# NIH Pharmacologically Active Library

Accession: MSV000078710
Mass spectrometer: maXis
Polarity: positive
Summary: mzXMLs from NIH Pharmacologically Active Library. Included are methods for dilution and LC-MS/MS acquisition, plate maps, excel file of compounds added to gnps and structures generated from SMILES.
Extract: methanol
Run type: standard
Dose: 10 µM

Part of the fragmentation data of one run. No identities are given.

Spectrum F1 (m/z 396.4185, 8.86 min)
BEGIN PEAKS
102.0904[12]
130.1578[43]
144.1541[14]
158.1605[13]
185.1214[15]
222.1235[15]
227.1649[15]
284.2951[43]
285.2966[21]
324.9619[17]
340.3584[21]
341.3594[19]
394.3536[24]
396.4194[100]
END PEAKS

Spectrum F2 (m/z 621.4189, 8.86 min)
BEGIN PEAKS
168.9434[18]
170.9336[13]
222.9454[16]
240.9590[60]
242.9570[42]
409.1505[40]
410.1526[12]
411.1392[33]
577.3323[16]
578.3332[23]
579.3297[34]
580.3438[19]
619.4198[14]
621.4241[100]
END PEAKS

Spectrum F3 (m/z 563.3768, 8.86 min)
BEGIN PEAKS
107.0543[11]
123.1158[10]
213.1655[10]
274.1263[13]
311.2041[12]
311.2638[10]
475.2843[11]
493.0200[11]
518.4637[11]
523.4199[10]
561.3048[10]
561.3943[28]
561.7027[10]
563.3721[100]
END PEAKS

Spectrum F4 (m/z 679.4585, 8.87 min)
BEGIN PEAKS
125.0446[15]
149.0945[15]
163.1085[31]
340.3635[16]
415.0701[15]
439.2178[15]
443.2690[15]
469.9752[21]
495.2703[15]
506.7119[17]
537.3864[21]
677.4283[23]
677.4755[32]
679.4573[100]
END PEAKS

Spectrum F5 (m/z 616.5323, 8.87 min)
BEGIN PEAKS
108.0864[15]
161.0963[73]
186.9450[17]
188.9429[15]
213.1713[15]
217.1583[60]
240.9590[100]
242.9537[47]
301.0672[20]
333.1174[21]
409.1475[68]
411.1447[32]
428.2461[17]
577.3344[60]
END PEAKS

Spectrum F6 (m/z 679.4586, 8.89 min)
BEGIN PEAKS
109.0673[20]
184.8804[16]
328.2602[18]
431.2621[16]
439.2010[16]
455.1942[16]
475.2929[16]
522.4411[26]
586.3883[16]
667.1783[20]
677.4431[37]
677.4863[20]
677.5568[21]
679.4526[100]
END PEAKS

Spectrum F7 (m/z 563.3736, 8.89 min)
BEGIN PEAKS
107.0439[12]
114.0747[8]
215.1022[14]
227.1468[15]
310.3128[8]
371.3268[14]
515.9741[17]
521.3817[9]
522.3502[14]
540.3616[13]
557.0236[8]
560.3778[9]
561.3855[19]
563.3766[100]
END PEAKS

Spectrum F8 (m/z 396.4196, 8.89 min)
BEGIN PEAKS
103.0560[22]
128.1100[22]
128.1370[28]
130.1594[27]
133.1002[27]
134.0917[22]
158.1519[26]
161.1369[23]
184.1693[25]
197.1248[22]
254.1490[32]
284.2996[25]
340.3470[35]
396.4219[100]
END PEAKS

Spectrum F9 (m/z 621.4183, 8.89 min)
BEGIN PEAKS
168.9321[16]
222.9473[17]
240.9603[32]
242.9589[18]
409.1477[15]
409.8758[14]
410.1482[12]
411.1455[19]
433.8907[12]
577.3320[30]
578.3306[18]
579.4039[13]
619.3880[28]
621.4158[100]
END PEAKS

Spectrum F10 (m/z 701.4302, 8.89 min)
BEGIN PEAKS
143.0117[42]
177.1129[41]
349.3371[41]
439.1802[58]
497.2671[52]
538.4040[52]
589.3124[44]
590.8114[43]
644.3406[48]
645.3691[100]
646.3563[82]
698.9937[59]
699.4463[56]
701.4309[63]
END PEAKS

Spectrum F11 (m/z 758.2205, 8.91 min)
BEGIN PEAKS
147.0662[58]
149.0452[100]
225.0438[76]
239.0964[41]
281.0494[75]
282.0533[39]
283.0517[33]
299.0621[67]
300.0594[36]
341.0160[99]
356.0667[33]
359.0309[50]
415.0293[37]
416.0310[39]
END PEAKS

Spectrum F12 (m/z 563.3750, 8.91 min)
BEGIN PEAKS
164.1523[11]
340.3486[10]
382.3105[11]
479.3455[11]
489.3058[11]
512.9178[13]
515.7886[12]
521.3840[13]
539.2054[14]
560.4343[11]
561.3824[17]
561.4376[10]
561.5070[14]
563.3757[100]
END PEAKS

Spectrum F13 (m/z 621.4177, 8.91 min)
BEGIN PEAKS
97.0680[9]
113.0672[10]
151.8705[9]
170.2151[8]
186.8775[8]
222.9503[14]
242.9551[19]
395.1103[8]
411.1405[16]
566.3252[20]
579.3182[11]
579.3353[12]
619.4120[17]
621.4169[100]
END PEAKS

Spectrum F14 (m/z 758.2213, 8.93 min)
BEGIN PEAKS
147.0668[34]
149.0446[41]
221.0846[54]
222.0898[26]
225.0423[28]
281.0505[63]
299.0606[100]
300.0596[36]
326.9659[33]
341.0174[35]
342.0142[31]
359.0274[37]
360.0262[28]
415.0321[54]
END PEAKS

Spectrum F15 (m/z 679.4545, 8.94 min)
BEGIN PEAKS
184.1072[17]
219.1435[21]
240.0743[16]
383.1419[31]
439.1953[35]
456.0908[18]
495.2659[49]
496.2724[19]
553.3376[15]
608.4039[25]
676.3503[21]
677.4480[30]
677.7693[18]
679.4565[100]
END PEAKS

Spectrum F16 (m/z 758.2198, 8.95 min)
BEGIN PEAKS
147.0654[59]
149.0439[34]
207.0335[45]
221.0854[56]
239.0925[35]
266.9988[30]
281.0523[93]
282.0539[47]
299.0632[100]
300.0587[38]
326.9630[30]
341.0148[36]
355.0714[33]
359.0315[49]
END PEAKS

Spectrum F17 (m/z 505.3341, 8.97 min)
BEGIN PEAKS
238.1629[17]
277.2820[16]
281.7476[18]
304.3393[18]
326.2329[16]
334.1859[17]
371.1425[18]
432.0309[18]
438.1836[17]
465.3221[18]
472.5370[18]
502.4330[26]
503.3177[22]
505.3298[100]
END PEAKS

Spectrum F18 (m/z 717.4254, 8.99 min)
BEGIN PEAKS
117.0894[26]
151.1256[21]
186.1135[20]
386.1608[23]
441.2030[25]
497.2787[100]
498.2875[31]
499.2924[21]
551.3185[23]
555.0612[19]
634.4456[21]
665.3743[21]
713.9501[20]
715.4638[22]
END PEAKS

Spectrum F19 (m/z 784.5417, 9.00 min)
BEGIN PEAKS
107.0730[6]
108.0800[4]
122.0969[100]
123.0967[11]
124.0872[10]
128.0693[3]
226.9484[3]
327.0744[4]
439.2042[8]
495.2695[11]
496.2609[4]
551.3221[4]
607.3884[5]
608.3893[5]
END PEAKS

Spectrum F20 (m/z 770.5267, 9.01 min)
BEGIN PEAKS
102.9731[6]
105.9941[7]
108.0811[100]
109.0755[11]
226.9507[26]
359.2302[7]
438.7955[6]
496.2594[9]
670.4355[6]
685.4233[8]
760.7966[6]
763.8135[8]
767.5107[8]
768.2865[6]
END PEAKS

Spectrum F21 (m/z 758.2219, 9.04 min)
BEGIN PEAKS
94.0659[68]
149.0444[100]
221.0855[52]
225.0407[58]
282.0528[33]
285.0098[47]
299.0596[68]
341.0209[33]
342.0238[42]
355.0694[45]
359.0294[52]
361.0242[35]
429.0797[35]
686.4327[49]
END PEAKS

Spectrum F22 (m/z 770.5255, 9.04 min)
BEGIN PEAKS
50.9754[6]
67.9395[5]
108.0813[100]
109.0797[17]
226.9528[18]
362.9290[7]
438.7961[6]
439.1961[5]
551.3235[5]
551.3630[5]
592.3939[5]
685.4195[5]
701.4286[5]
727.3691[5]
END PEAKS

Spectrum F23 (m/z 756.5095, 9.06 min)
BEGIN PEAKS
94.0648[71]
149.0439[23]
221.0856[31]
240.0958[17]
281.0511[35]
299.0588[61]
300.0614[18]
313.1826[20]
359.0257[29]
415.0329[18]
553.3788[28]
685.4368[100]
686.4390[89]
687.4420[55]
END PEAKS

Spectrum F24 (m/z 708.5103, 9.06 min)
BEGIN PEAKS
163.0729[26]
383.1413[48]
439.2046[100]
440.2033[56]
495.2618[76]
496.2747[35]
497.2594[28]
539.3672[29]
551.3303[74]
552.3275[79]
607.3891[59]
661.4142[26]
705.4852[38]
706.4748[39]
END PEAKS

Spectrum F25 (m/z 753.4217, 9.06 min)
BEGIN PEAKS
93.0609[7]
94.0655[33]
158.9682[8]
281.0463[7]
383.1407[7]
439.2051[8]
495.3427[6]
498.2661[6]
685.4350[100]
686.4411[34]
687.4396[6]
688.4590[8]
711.9686[6]
726.3690[6]
END PEAKS

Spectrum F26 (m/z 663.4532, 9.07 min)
BEGIN PEAKS
251.0455[7]
307.1064[6]
327.0784[41]
328.0804[8]
383.1416[67]
384.1419[24]
439.2026[80]
440.2080[34]
441.2101[8]
495.2650[100]
496.2659[37]
551.3277[46]
552.3299[17]
607.3874[12]
END PEAKS

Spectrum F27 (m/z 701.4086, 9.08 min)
BEGIN PEAKS
98.9180[19]
158.9634[52]
225.9425[21]
226.9473[100]
227.9544[27]
392.7638[21]
533.3841[23]
602.1224[21]
620.4075[20]
646.3781[23]
647.3856[19]
699.4857[22]
699.5326[29]
701.4073[68]
END PEAKS

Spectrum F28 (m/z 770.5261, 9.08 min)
BEGIN PEAKS
108.0817[100]
108.1236[8]
109.0769[28]
110.0777[11]
123.1157[7]
226.9520[30]
371.1618[9]
437.2878[12]
439.2151[12]
551.3334[13]
685.4369[9]
686.4390[8]
727.3840[8]
767.0412[8]
END PEAKS

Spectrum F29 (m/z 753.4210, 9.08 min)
BEGIN PEAKS
94.0666[33]
95.0729[6]
299.0601[7]
439.2035[8]
608.3940[6]
633.0884[8]
676.7797[8]
685.4343[100]
686.4363[65]
687.4401[17]
688.4343[11]
693.4448[6]
704.3734[7]
751.4851[6]
END PEAKS

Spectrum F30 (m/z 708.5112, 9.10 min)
BEGIN PEAKS
363.1632[13]
383.1355[29]
384.1444[20]
439.2000[81]
440.2156[36]
441.1995[14]
495.2676[100]
496.2683[42]
551.3249[57]
552.3270[30]
607.3876[30]
608.3846[33]
687.4709[33]
706.4763[14]
END PEAKS

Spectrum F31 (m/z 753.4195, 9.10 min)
BEGIN PEAKS
94.0668[34]
115.0824[6]
147.0745[5]
299.0604[5]
495.2723[10]
608.2574[5]
647.4210[6]
685.4318[100]
685.6616[5]
686.4341[42]
687.4402[17]
691.9017[5]
703.4472[5]
727.9898[5]
END PEAKS

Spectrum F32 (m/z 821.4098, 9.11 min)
BEGIN PEAKS
99.0388[9]
155.0571[9]
156.0837[9]
158.0966[55]
158.1501[9]
161.1079[36]
162.1295[18]
163.1250[21]
164.1395[14]
685.4341[100]
686.4394[77]
687.4350[10]
688.4473[13]
818.2108[9]
END PEAKS

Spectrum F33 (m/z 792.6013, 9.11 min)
BEGIN PEAKS
91.0672[24]
127.0837[23]
128.0829[23]
130.1590[100]
133.1140[23]
134.0945[34]
136.1143[24]
219.1759[26]
221.1308[20]
496.2689[21]
685.4286[75]
721.4691[21]
769.5071[23]
789.5283[24]
END PEAKS

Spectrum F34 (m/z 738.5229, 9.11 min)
BEGIN PEAKS
221.9692[35]
284.8531[34]
387.7311[41]
409.7670[34]
439.1945[35]
551.3221[48]
577.3528[34]
663.4608[36]
685.4413[39]
735.4744[54]
735.5328[47]
736.0834[44]
736.4701[44]
738.5145[100]
END PEAKS

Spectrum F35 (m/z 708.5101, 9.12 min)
BEGIN PEAKS
327.0811[18]
383.1398[24]
439.2028[51]
440.1982[18]
495.2647[100]
496.2721[21]
497.2643[16]
551.3301[61]
552.3231[38]
553.3392[15]
607.3910[68]
608.3969[26]
663.4431[20]
664.4565[27]
END PEAKS

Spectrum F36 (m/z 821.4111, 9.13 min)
BEGIN PEAKS
154.1051[9]
157.0833[12]
158.0959[53]
159.0955[12]
161.1085[32]
162.1232[24]
163.1233[12]
164.1115[9]
164.1508[10]
532.6763[10]
685.4312[100]
686.4404[32]
687.4319[11]
818.8368[9]
END PEAKS

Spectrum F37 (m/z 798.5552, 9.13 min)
BEGIN PEAKS
108.9821[8]
117.1347[8]
119.0858[9]
130.1633[7]
135.0992[10]
136.0230[7]
136.1131[100]
137.1069[17]
138.0944[10]
140.1485[7]
552.3591[9]
663.4685[8]
685.4319[14]
796.5680[8]
END PEAKS

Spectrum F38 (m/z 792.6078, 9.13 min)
BEGIN PEAKS
48.9261[16]
124.9466[13]
130.1273[15]
130.1604[100]
131.1641[22]
158.9663[13]
227.1977[14]
252.8853[13]
466.8002[15]
663.4648[13]
685.4324[45]
686.4485[30]
728.4675[13]
770.4899[13]
END PEAKS

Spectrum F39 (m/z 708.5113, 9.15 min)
BEGIN PEAKS
383.1407[19]
439.2010[47]
440.2110[24]
495.2693[100]
496.2716[27]
551.3267[35]
552.3355[21]
607.3887[39]
608.3837[13]
608.3909[14]
647.4151[9]
662.4341[11]
663.4556[18]
664.4542[17]
END PEAKS

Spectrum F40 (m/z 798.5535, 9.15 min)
BEGIN PEAKS
55.9081[11]
74.0423[12]
107.0741[22]
115.1016[12]
133.0763[13]
134.0965[18]
136.1123[100]
137.1071[19]
138.0911[17]
158.9656[17]
685.4545[14]
686.4362[13]
795.5479[19]
796.5383[19]
END PEAKS

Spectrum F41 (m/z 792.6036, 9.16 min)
BEGIN PEAKS
124.0871[13]
130.1599[100]
134.0802[12]
134.1002[20]
158.9639[12]
464.2667[14]
495.2582[29]
517.9787[15]
528.6418[13]
552.2050[13]
607.3908[12]
685.4305[38]
686.4500[26]
687.4484[13]
END PEAKS

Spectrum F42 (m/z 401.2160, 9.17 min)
BEGIN PEAKS
147.1183[56]
191.1426[100]
222.0206[50]
224.0105[37]
246.0946[39]
262.0489[43]
264.0391[45]
265.0422[31]
278.0807[47]
280.0749[76]
291.0806[43]
344.6604[59]
345.6665[53]
352.6744[49]
END PEAKS

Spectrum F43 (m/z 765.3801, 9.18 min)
BEGIN PEAKS
108.0795[100]
250.0156[37]
265.9692[39]
283.9804[41]
407.8394[38]
454.2859[41]
536.7034[44]
537.1738[39]
551.3283[45]
664.3124[76]
665.3236[41]
666.3223[46]
686.4502[44]
727.3724[41]
END PEAKS

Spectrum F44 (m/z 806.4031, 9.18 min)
BEGIN PEAKS
552.1969[18]
553.1970[17]
592.2130[32]
609.2653[27]
648.2808[29]
650.2935[26]
664.3160[100]
665.3266[39]
666.3165[21]
667.3224[23]
719.3921[19]
720.3972[20]
766.3633[17]
767.3769[18]
END PEAKS

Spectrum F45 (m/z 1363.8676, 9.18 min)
BEGIN PEAKS
107.0872[6]
226.9448[7]
314.1885[6]
347.7170[7]
347.9101[7]
370.7172[7]
495.2646[8]
551.3270[9]
658.4315[7]
701.4103[100]
702.4092[26]
703.4083[26]
704.4147[7]
705.5783[7]
END PEAKS

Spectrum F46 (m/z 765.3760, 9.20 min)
BEGIN PEAKS
108.0836[31]
258.1752[38]
264.8699[27]
346.1562[29]
385.8208[31]
664.3105[44]
665.2412[33]
685.4348[100]
685.4965[30]
686.4363[39]
687.4408[40]
727.3560[29]
729.9885[30]
763.1981[49]
END PEAKS

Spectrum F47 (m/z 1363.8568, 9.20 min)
BEGIN PEAKS
226.9474[11]
477.7430[5]
551.3303[7]
566.3297[5]
607.3806[8]
663.4474[9]
685.4121[7]
686.4327[6]
692.4386[6]
701.4072[100]
701.5447[10]
702.4125[44]
703.4100[19]
972.4678[6]
END PEAKS

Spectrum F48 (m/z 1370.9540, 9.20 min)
BEGIN PEAKS
495.2621[17]
496.2602[16]
551.3279[68]
552.3267[18]
607.3845[81]
608.3840[25]
663.4544[100]
664.4501[42]
665.4501[14]
685.4249[21]
701.4393[12]
703.4042[18]
708.5106[35]
709.5057[12]
END PEAKS

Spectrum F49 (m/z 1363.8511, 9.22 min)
BEGIN PEAKS
260.8846[5]
265.9561[4]
456.8344[4]
473.4891[4]
518.2003[4]
607.3853[4]
663.4471[4]
664.4536[4]
685.4297[4]
701.4048[100]
702.4138[37]
703.4113[11]
703.6072[4]
704.4120[5]
END PEAKS

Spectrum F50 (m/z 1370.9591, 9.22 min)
BEGIN PEAKS
495.2648[34]
496.2805[15]
551.3279[46]
553.3199[18]
607.3954[100]
608.3903[31]
663.4540[99]
664.4575[60]
665.4528[28]
666.4569[17]
685.4399[16]
702.4214[19]
703.4189[16]
708.5005[20]
END PEAKS

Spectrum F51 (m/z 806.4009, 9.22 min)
BEGIN PEAKS
148.1205[48]
166.1267[31]
552.2841[29]
563.3118[31]
592.2293[46]
608.2552[35]
609.2602[36]
610.2433[33]
664.3118[100]
665.3076[45]
666.3068[92]
667.3086[45]
703.3644[34]
755.1530[29]
END PEAKS

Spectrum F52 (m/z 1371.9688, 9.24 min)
BEGIN PEAKS
455.2361[19]
495.2672[32]
496.2524[23]
551.3229[100]
552.3320[24]
553.3464[19]
607.3904[51]
608.3956[21]
663.4503[92]
663.5375[18]
664.4485[72]
685.4236[22]
708.5087[44]
709.5134[45]
END PEAKS

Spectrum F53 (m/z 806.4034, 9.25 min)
BEGIN PEAKS
233.1399[22]
265.8943[20]
327.0276[19]
498.1145[19]
527.7903[24]
592.2220[27]
594.2090[28]
608.2528[41]
648.2794[30]
664.3212[100]
665.3153[30]
666.3165[20]
704.3395[25]
765.3746[23]
END PEAKS

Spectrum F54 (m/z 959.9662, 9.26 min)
BEGIN PEAKS
97.1031[33]
184.0745[37]
279.1641[38]
295.1215[33]
295.2279[41]
297.1694[39]
297.2447[54]
299.1152[35]
299.2094[100]
301.1769[38]
336.7228[39]
349.1395[35]
685.4403[86]
686.4420[77]
END PEAKS

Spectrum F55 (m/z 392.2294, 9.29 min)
BEGIN PEAKS
106.0761[54]
107.0912[36]
118.9510[35]
147.1136[96]
149.0278[36]
194.9494[54]
205.0446[55]
224.1448[42]
251.0195[37]
269.0253[58]
287.0369[100]
305.0451[69]
312.0679[40]
361.1062[39]
END PEAKS

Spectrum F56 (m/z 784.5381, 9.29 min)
BEGIN PEAKS
122.0977[100]
243.9566[13]
439.9807[13]
496.2816[17]
561.8621[13]
567.2716[12]
593.5471[14]
621.3589[14]
686.4250[19]
747.4122[42]
765.4061[14]
765.4293[17]
765.4384[31]
766.4022[24]
END PEAKS

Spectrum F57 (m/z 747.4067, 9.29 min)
BEGIN PEAKS
226.9486[27]
405.8276[22]
461.2733[24]
496.2771[29]
549.2549[21]
590.0803[21]
590.6364[27]
598.7614[25]
636.7034[23]
679.9877[22]
685.4288[34]
686.4372[30]
687.4416[22]
747.4065[100]
END PEAKS

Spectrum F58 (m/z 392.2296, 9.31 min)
BEGIN PEAKS
98.0094[29]
105.0690[40]
117.0740[52]
147.1147[100]
189.2054[32]
251.0112[37]
269.0231[74]
283.9566[27]
287.0345[97]
290.8601[28]
293.0664[44]
305.0435[82]
311.0777[36]
381.0853[30]
END PEAKS

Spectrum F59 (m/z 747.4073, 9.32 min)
BEGIN PEAKS
247.9583[27]
287.0438[28]
388.8485[27]
478.0691[33]
498.4878[25]
530.7943[24]
531.2346[22]
549.2852[25]
616.7093[26]
635.9857[24]
642.0584[27]
687.4247[25]
700.7011[26]
747.4089[100]
END PEAKS

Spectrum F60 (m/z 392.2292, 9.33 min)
BEGIN PEAKS
102.9220[29]
128.0737[20]
133.0978[21]
147.1191[100]
214.9997[22]
251.0124[28]
264.1931[21]
269.0275[41]
287.0323[40]
289.0671[22]
305.0466[90]
311.0693[26]
323.0528[27]
361.0960[31]
END PEAKS
